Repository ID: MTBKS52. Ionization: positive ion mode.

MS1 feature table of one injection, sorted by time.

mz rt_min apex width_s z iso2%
143.965 12.67 3.8e1 10 - -
241.889 12.67 2.2e1 8 - -
468.393 12.69 3.6e1 9 - -
112.519 12.69 2.9e1 15 - -
407.347 12.70 1.7e1 5 - -
473.350 12.71 3.4e1 15 - -
424.360 12.72 2.8e1 4 - -
547.333 12.73 2.2e1 7 - -
241.886 12.73 2.0e1 3 - -
580.337 12.74 3.8e1 4 - -
546.329 12.76 6.8e1 10 - -
423.313 12.76 2.1e1 9 - -
158.965 12.77 4.5e1 13 - -
303.692 12.77 3.0e1 7 - -
223.992 12.77 2.0e1 5 - -
588.369 12.78 6.8e1 9 - -
429.319 12.78 5.5e1 9 - -
143.962 12.79 3.0e1 5 - -
407.342 12.79 2.4e1 14 - -
452.396 12.79 2.1e1 10 - -
241.895 12.80 1.7e1 3 - -
429.326 12.81 5.6e1 10 - -
182.970 12.81 3.1e1 7 - -
243.891 12.81 1.8e1 8 - -
512.426 12.83 2.7e1 6 - -
812.480 12.84 2.6e1 4 - -
143.965 12.86 3.5e1 10 - -
115.967 12.87 3.2e1 33 - -
510.296 12.88 2.6e1 4 - -
492.287 12.90 2.0e1 5 - -
567.203 12.90 2.1e1 5 - -
113.017 12.92 3.2e1 45 - -
363.315 12.92 2.9e1 15 - -
489.276 12.92 2.6e1 5 - -
115.971 12.92 2.3e1 4 - -
394.357 12.93 1.8e1 5 - -
141.963 12.94 3.1e1 11 - -
408.368 12.94 2.8e1 4 1 -
510.306 12.95 5.1e1 4 - -
385.297 12.95 4.2e1 15 - -
